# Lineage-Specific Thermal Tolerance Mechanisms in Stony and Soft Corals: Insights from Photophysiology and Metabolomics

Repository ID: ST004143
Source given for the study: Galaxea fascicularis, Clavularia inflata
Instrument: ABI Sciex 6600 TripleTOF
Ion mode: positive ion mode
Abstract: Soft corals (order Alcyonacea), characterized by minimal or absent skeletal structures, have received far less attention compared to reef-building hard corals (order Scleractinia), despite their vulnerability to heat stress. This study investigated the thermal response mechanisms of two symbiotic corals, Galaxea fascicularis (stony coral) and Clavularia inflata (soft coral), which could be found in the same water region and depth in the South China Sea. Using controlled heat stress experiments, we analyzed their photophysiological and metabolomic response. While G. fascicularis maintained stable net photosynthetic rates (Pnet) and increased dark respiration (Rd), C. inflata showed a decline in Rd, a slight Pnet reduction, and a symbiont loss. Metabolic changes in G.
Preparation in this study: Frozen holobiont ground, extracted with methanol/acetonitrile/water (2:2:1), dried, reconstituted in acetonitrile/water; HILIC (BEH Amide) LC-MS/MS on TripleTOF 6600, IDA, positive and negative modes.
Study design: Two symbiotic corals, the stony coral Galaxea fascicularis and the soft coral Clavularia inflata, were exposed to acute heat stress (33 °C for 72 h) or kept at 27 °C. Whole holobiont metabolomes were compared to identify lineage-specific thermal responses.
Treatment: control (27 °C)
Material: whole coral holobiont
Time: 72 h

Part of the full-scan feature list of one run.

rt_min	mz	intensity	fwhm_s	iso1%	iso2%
2.65	760.607	3.7e6	12	64	-
2.65	662.418	3.4e6	3	-	-
2.65	663.497	2.8e6	3	-	-
2.65	647.467	2.0e6	3	-	-
2.65	159.017	1.4e6	19	-	-
2.66	762.624	1.2e7	5	48	18
2.66	615.441	4.3e6	5	-	-
2.66	988.598	4.2e6	5	87	-
2.66	775.626	4.1e6	13	-	-
2.66	239.179	4.0e6	5	-	-
2.66	752.639	3.7e6	7	46	-
2.66	686.476	3.5e6	3	-	-
2.66	712.572	3.4e6	3	65	-
2.66	171.117	3.0e6	6	-	-
2.66	830.588	3.0e6	4	-	-
2.66	772.608	2.9e6	6	52	-
2.66	91.054	2.7e6	6	-	-
2.66	608.467	2.5e6	3	-	-
2.66	70.384	2.4e6	3	-	-
2.66	734.556	2.3e6	11	-	-
2.66	596.488	2.1e6	3	-	-
2.66	995.516	1.9e6	5	-	-
2.66	143.004	1.6e6	21	-	-
2.66	183.117	1.5e6	4	-	-
2.67	285.221	7.1e6	5	-	-
2.67	617.456	6.0e6	3	57	-
2.67	267.210	5.1e6	5	-	-
2.67	990.615	4.5e6	3	57	-
2.67	464.337	4.0e6	5	30	-
2.67	744.578	3.6e6	7	48	-
2.67	582.451	3.3e6	3	-	-
2.67	70.608	3.3e6	4	-	-
2.67	997.527	3.2e6	4	-	-
2.67	621.451	3.0e6	3	-	-
2.67	730.561	2.6e6	5	-	-
2.67	201.164	2.4e6	5	-	-
2.67	108.511	2.2e6	3	-	-
2.67	361.274	2.2e6	4	-	-
2.67	159.117	2.2e6	4	-	-
2.67	389.192	1.9e6	30	-	-
2.67	169.101	1.9e6	6	-	-
2.67	168.081	1.7e6	4	-	-
2.67	779.508	1.4e6	3	-	-
2.67	150.103	1.3e6	19	-	-
2.67	147.092	1.2e6	17	-	-
2.68	734.592	1.4e7	5	53	-
2.68	732.577	1.1e7	7	49	-
2.68	132.102	9.9e6	5	-	-
2.68	101.107	8.9e6	4	-	-
2.68	736.607	6.8e6	7	41	-
2.68	580.436	5.6e6	3	-	-
2.68	962.583	5.4e6	5	57	-
2.68	257.190	4.8e6	5	-	-
2.68	740.638	3.3e6	6	42	-
2.68	742.562	2.7e6	6	-	-
2.68	702.471	2.7e6	3	-	-
2.68	584.490	2.6e6	3	-	-
2.68	185.132	2.4e6	3	-	-
2.68	754.654	2.0e6	7	-	-
2.68	493.280	2.0e6	11	-	-
2.68	792.580	1.8e6	8	-	-
2.68	114.066	1.5e6	21	-	-
2.68	200.093	1.5e6	20	-	-
2.68	495.293	1.4e6	4	-	-
2.68	118.065	1.4e6	14	-	-
2.68	105.070	1.2e6	3	-	-
2.69	953.523	1.5e7	4	55	-
2.69	724.608	1.3e7	6	53	-
2.69	718.561	1.0e7	11	51	-
2.69	613.482	1.0e7	5	37	-
2.69	337.274	9.2e6	6	21	-
2.69	259.205	7.7e6	5	24	-
2.69	369.129	7.1e6	5	-	-
2.69	241.195	7.0e6	5	22	-
2.69	591.441	6.6e6	4	47	-
2.69	539.288	6.5e6	3	-	-
2.69	325.139	6.0e6	4	-	-
2.69	964.599	4.4e6	4	71	-
2.69	309.242	4.1e6	5	-	-
2.69	574.325	3.7e6	3	-	-
2.69	589.425	3.3e6	4	-	-
2.69	161.132	3.1e6	5	-	-
2.69	587.229	3.0e6	3	-	-
2.69	279.097	2.9e6	3	-	-
2.69	593.456	2.7e6	4	-	-
2.69	175.148	2.7e6	5	-	-
2.69	297.144	2.7e6	4	-	-
2.69	173.132	2.5e6	6	-	-
2.69	245.113	2.3e6	7	-	-
2.69	323.087	2.0e6	3	-	-
2.69	766.617	1.9e6	20	-	-
2.69	261.221	1.8e6	3	-	-
2.69	961.581	1.8e6	3	-	-
2.69	678.531	1.7e6	11	-	-
2.69	80.064	1.6e6	3	-	-
2.69	769.583	1.4e6	5	-	-
2.69	243.211	1.2e6	3	-	-
2.70	313.273	1.1e7	5	22	-
2.70	518.421	9.6e6	3	42	-
2.70	680.546	9.4e6	7	44	-
2.70	726.623	7.8e6	6	46	-
2.70	712.606	6.8e6	8	43	-
2.70	318.300	6.6e6	5	18	-
2.70	579.281	5.9e6	3	-	-
2.70	234.171	5.7e6	2	-	-
2.70	706.561	5.6e6	7	62	-
2.70	692.546	4.6e6	8	44	-
2.70	615.497	4.2e6	4	37	-
2.70	971.511	3.7e6	3	53	-
2.70	704.546	3.6e6	5	45	-
2.70	684.540	2.8e6	3	-	-
2.70	690.369	2.6e6	15	-	-
2.70	558.451	2.5e6	3	-	-
2.70	688.353	2.5e6	9	-	-
2.70	716.547	2.3e6	11	-	-
2.70	351.253	2.2e6	9	-	-
2.70	423.137	2.2e6	5	-	-
2.70	595.246	1.8e6	3	-	-
2.71	666.531	1.1e7	7	47	-
2.71	650.225	7.0e6	4	50	-
2.71	549.178	4.6e6	5	48	-
2.71	379.209	3.9e6	3	-	-
2.71	655.535	3.3e6	16	-	-
2.71	930.613	3.2e6	4	-	-
2.71	589.483	2.9e6	4	-	-
2.71	608.189	2.8e6	4	-	-
2.71	591.187	2.5e6	5	-	-
2.71	409.219	2.3e6	3	-	-
2.71	931.539	1.8e6	3	-	-
2.71	556.436	1.6e6	3	-	-
2.71	230.140	1.5e6	19	-	-
2.71	77.398	1.3e6	5	-	-
2.71	652.457	1.2e6	3	-	-
2.72	698.591	1.4e7	8	45	12
2.72	311.258	4.7e6	4	-	-
2.72	670.525	4.5e6	3	47	-
2.72	585.450	3.7e6	3	-	-
2.72	587.467	3.4e6	3	-	-
2.72	631.181	3.2e6	3	-	-
2.72	690.532	3.1e6	3	-	-
2.72	926.582	3.0e6	4	-	-
2.72	928.597	3.0e6	3	45	-
2.72	378.321	2.4e6	3	-	-
2.72	935.568	2.4e6	3	-	-
2.72	933.553	1.9e6	3	-	-
2.72	499.340	1.9e6	3	-	-
2.72	72.081	1.6e6	25	-	-
2.72	652.516	1.6e6	8	-	-
2.72	165.113	1.1e6	17	-	-
2.74	82.065	3.6e6	27	-	-
2.74	305.134	3.2e6	8	-	-
2.74	640.515	3.1e6	7	37	-
2.74	146.081	1.5e6	17	-	-
2.74	189.113	1.3e6	20	-	-
2.74	154.123	1.1e6	15	-	-
2.75	100.076	1.0e7	23	-	-
2.75	115.957	6.3e6	27	-	-
2.75	295.238	5.1e6	3	-	-
2.75	502.389	3.5e6	4	-	-
2.75	158.981	3.3e6	29	-	-
2.75	302.080	2.4e6	3	-	-
2.75	638.500	1.8e6	6	-	-
2.75	361.161	1.5e6	7	-	-
2.75	198.010	1.4e6	26	-	-
2.75	86.097	1.3e6	21	-	-
2.75	190.109	1.2e6	17	-	-
2.75	73.076	1.2e6	16	-	-
2.75	356.144	1.0e6	5	-	-
2.76	409.292	1.4e7	2	-	-
2.76	504.405	1.2e7	3	38	-
2.76	156.984	1.0e7	27	-	-
2.76	670.561	1.0e7	13	-	-
2.76	234.041	8.9e6	5	-	-
2.76	117.955	2.1e6	29	-	-
2.76	275.055	2.1e6	5	-	-
2.76	454.389	1.9e6	7	-	-
2.76	484.436	1.8e6	3	-	-
2.76	114.091	1.5e6	33	-	-
2.76	250.014	1.4e6	4	-	-
2.76	285.242	1.4e6	4	-	-
2.76	154.980	1.1e6	25	-	-
2.76	137.059	1.1e6	3	-	-
2.76	207.124	1.0e6	21	-	-
2.77	371.145	2.3e6	4	-	-
2.77	470.420	1.9e6	3	-	-
2.77	342.129	1.4e6	4	-	-
2.77	324.119	1.4e6	3	-	-
2.77	182.033	1.1e6	17	-	-
2.77	118.086	1.1e6	15	-	-
2.77	225.123	1.1e6	15	-	-
2.78	521.330	7.9e6	3	31	-
2.78	476.374	5.3e6	3	-	-
2.78	676.490	4.9e6	6	47	-
2.78	80.948	1.2e6	11	-	-
2.79	472.342	5.3e6	3	33	-
2.80	442.389	1.1e7	3	27	-
2.80	671.565	4.4e6	12	-	-
2.80	608.429	1.4e6	5	-	-
2.80	98.060	1.1e6	14	-	-
2.81	387.140	1.2e7	4	16	-
2.81	448.342	1.0e7	6	31	-
2.81	579.282	3.7e6	3	-	-
2.81	113.035	3.1e6	7	-	-
2.81	574.326	2.9e6	3	-	-
2.81	820.666	2.8e6	5	49	-
2.81	452.374	1.3e6	4	-	-
2.81	355.114	1.2e6	7	-	-
2.82	806.650	3.4e6	5	49	-
2.82	818.650	1.8e6	7	62	-
2.83	792.635	1.3e7	5	50	20
2.83	426.358	3.7e6	3	-	-
2.83	446.326	3.0e6	3	-	-
2.83	480.332	1.4e6	6	-	-
2.83	96.044	1.0e6	17	-	-
2.85	684.576	9.2e6	14	43	10
2.85	778.619	4.0e6	5	54	-
2.85	464.214	3.5e6	3	-	-
2.85	311.124	1.7e6	9	-	-
2.85	116.071	1.3e6	11	-	-
2.86	414.358	1.5e7	3	23	-
2.86	636.460	2.1e6	5	44	-
2.86	572.145	1.3e6	5	-	-
2.86	256.165	1.3e6	9	-	-
2.86	71.717	1.2e6	3	-	-
2.86	286.092	1.2e6	3	-	-
2.86	570.148	1.1e6	4	-	-
2.87	188.139	1.2e7	3	-	-
2.87	764.603	6.4e6	9	57	-
2.87	412.342	2.4e6	3	-	-
2.87	424.342	2.4e6	3	-	-
2.87	738.587	2.2e6	23	57	-
2.87	245.113	2.2e6	5	-	-
2.87	240.087	1.3e6	3	-	-
2.88	554.234	1.6e7	7	28	-
2.88	384.176	1.0e7	3	16	-
2.88	279.243	1.0e7	4	18	-
2.88	549.219	9.5e6	8	29	-
2.88	299.200	7.7e6	4	17	-
2.88	315.195	7.5e6	3	24	-
2.88	656.546	6.9e6	5	44	-
2.88	433.182	5.9e6	5	-	-
2.88	508.192	4.7e6	9	30	-
2.88	156.150	4.5e6	5	-	-
2.88	351.119	3.9e6	7	-	-
2.88	447.197	3.7e6	5	-	-
2.88	370.161	3.5e6	11	-	-
2.88	522.208	3.5e6	12	35	-
2.88	290.123	3.4e6	3	-	-
2.88	337.103	3.4e6	8	-	-
2.88	410.233	3.3e6	3	-	-
2.88	321.156	3.1e6	3	-	-
2.88	258.097	3.1e6	5	-	-
2.88	272.113	2.9e6	3	-	-
2.88	168.065	2.8e6	5	-	-
2.88	535.204	2.7e6	8	-	-
2.88	425.203	2.7e6	5	-	-
2.88	267.098	2.6e6	3	-	-
2.88	591.377	2.6e6	3	-	-
2.88	71.605	2.4e6	3	-	-
2.88	349.274	2.4e6	7	-	-
2.88	511.255	2.3e6	4	-	-
2.88	424.171	2.3e6	3	-	-
2.88	750.587	2.3e6	8	52	-
2.88	464.167	2.3e6	5	-	-
2.88	418.182	2.2e6	3	-	-
2.88	681.289	2.2e6	11	-	-
2.88	660.447	2.2e6	3	-	-
2.88	526.203	2.2e6	14	-	-
2.88	651.250	2.1e6	8	-	-
2.88	432.197	2.1e6	6	-	-
2.88	251.179	2.0e6	7	-	-
2.88	633.241	2.0e6	11	39	-
2.88	414.187	2.0e6	7	-	-
2.88	412.248	2.0e6	5	-	-
2.88	543.230	2.0e6	8	-	-
2.88	304.139	1.9e6	6	-	-
2.88	525.220	1.9e6	9	-	-
2.88	647.256	1.8e6	8	-	-
2.88	654.251	1.8e6	13	-	-
2.88	505.291	1.7e6	8	-	-
2.88	265.082	1.6e6	14	-	-
2.88	392.145	1.5e6	7	-	-
2.88	377.305	1.5e6	10	-	-
2.88	558.229	1.5e6	7	-	-
2.88	365.134	1.4e6	10	-	-
2.88	437.153	1.4e6	4	-	-
2.88	428.243	1.4e6	9	-	-
2.88	73.919	1.3e6	9	-	-
2.88	811.324	1.2e6	12	-	-
2.88	640.235	1.2e6	15	-	-
2.88	635.256	1.1e6	10	-	-
2.88	293.113	1.1e6	5	-	-
2.88	687.248	1.1e6	13	-	-
2.88	378.129	1.1e6	5	-	-
2.88	317.211	1.1e6	5	-	-
2.88	701.263	1.1e6	13	-	-
2.88	309.108	1.1e6	5	-	-
2.88	517.193	1.0e6	7	-	-
2.88	204.087	1.0e6	15	-	-
2.89	71.606	1.3e7	3	-	-
2.89	159.028	9.4e6	3	-	-
2.89	71.717	5.2e6	3	-	-
2.89	398.326	4.0e6	3	-	-
2.89	607.183	3.4e6	6	-	-
2.89	642.530	2.4e6	13	48	80
2.89	110.035	1.5e6	4	-	-
2.89	279.174	1.4e6	12	-	-
2.89	152.983	1.3e6	25	-	-
2.89	108.081	1.3e6	16	-	-
2.89	752.602	1.3e6	11	-	-
2.89	161.107	1.2e6	50	-	-
2.89	166.097	1.1e6	17	-	-
2.90	138.043	1.3e7	4	-	-
2.90	221.095	4.2e6	5	-	-
2.90	736.572	3.2e6	16	57	-
2.90	236.018	2.0e6	3	-	-
2.90	642.436	1.9e6	3	54	-
2.90	628.515	1.8e6	4	-	-
2.90	273.084	1.6e6	3	-	-
2.90	472.193	1.5e6	4	-	-
2.90	119.035	1.3e6	4	-	-
2.90	523.161	1.0e6	3	-	-
2.91	386.326	9.9e6	3	24	-
2.91	531.375	4.8e6	9	37	-
2.91	384.311	1.9e6	4	-	-
2.91	522.379	1.6e6	3	-	-
2.91	710.557	1.5e6	15	-	-
2.91	224.093	1.4e6	4	-	-
2.92	365.302	4.7e6	3	-	-
2.92	122.096	3.4e6	5	-	-
2.92	180.149	1.4e6	3	-	-
2.94	105.070	1.1e7	5	-	-
2.94	563.356	3.9e6	3	-	-
2.94	500.394	2.3e6	5	-	-
2.94	214.109	1.2e6	15	-	-
2.95	382.281	6.6e6	3	-	-
2.95	356.279	5.5e6	7	28	-
2.95	241.154	3.4e6	3	-	-
2.95	231.098	1.5e6	3	-	-
2.96	372.311	9.1e6	3	25	-
2.96	329.134	6.0e6	5	-	-
2.96	174.124	5.8e6	3	-	-
2.96	158.117	4.0e6	3	-	-
2.96	180.102	3.7e6	3	-	-
2.96	482.347	1.6e6	6	-	-
2.96	141.139	1.6e6	7	-	-
2.96	297.108	1.4e6	5	-	-
2.96	370.295	1.2e6	4	-	-
2.97	86.060	6.2e6	7	-	-
2.97	301.216	5.5e6	4	25	-
2.97	321.167	3.7e6	3	-	-
2.97	319.227	3.2e6	3	-	-
2.97	358.295	2.8e6	3	-	-
2.97	574.467	2.0e6	3	-	-
2.97	712.571	1.8e6	15	-	-
2.98	474.379	5.0e6	3	-	-
2.98	494.383	1.3e6	2	-	-
2.98	529.215	1.1e6	3	-	-
2.98	337.237	1.0e6	3	-	-
2.99	377.155	2.5e6	7	-	-
2.99	368.279	2.5e6	3	-	-
2.99	711.070	2.1e6	17	-	-
3.00	503.344	8.4e6	13	41	-
3.00	132.102	6.5e6	3	-	-
3.00	464.215	2.6e6	4	-	-
3.00	712.067	1.9e6	8	-	-
3.00	472.363	1.2e6	4	-	-
3.01	524.407	1.2e7	3	34	-
3.01	563.423	7.3e6	4	-	-
3.01	508.375	6.6e6	4	28	-
3.01	560.359	2.4e6	5	-	-
3.01	184.073	2.4e6	4	-	-
3.01	554.058	2.0e6	9	-	-
3.01	179.041	1.9e6	11	-	-
3.01	140.591	1.7e6	3	-	-
3.01	140.845	1.5e6	3	-	-
3.01	612.374	1.5e6	5	-	-
3.01	140.843	1.3e6	4	-	-
3.01	133.076	1.3e6	58	-	-
3.01	597.341	1.1e6	4	-	-
3.01	188.118	1.1e6	68	-	-
3.02	578.368	1.5e7	4	43	12
3.02	604.372	6.6e6	4	49	-
3.02	561.366	5.3e6	5	-	-
3.02	713.067	4.6e6	17	64	51
3.02	140.595	4.0e6	4	-	-
3.02	637.368	3.2e6	4	50	-
3.02	115.123	2.9e6	7	-	-
3.02	553.059	2.1e6	4	-	-
3.02	517.361	2.0e6	9	-	-
3.02	717.061	1.9e6	8	-	-
3.02	630.339	1.7e6	4	-	-
3.02	177.043	1.7e6	21	-	-
3.02	347.194	1.7e6	4	-	-
3.02	336.165	1.4e6	5	-	-
3.02	174.994	1.3e6	26	-	-
3.02	603.362	1.3e6	3	-	-
3.02	908.742	1.2e6	7	-	-
3.02	340.047	1.2e6	17	-	-
3.02	580.340	1.1e6	5	-	-
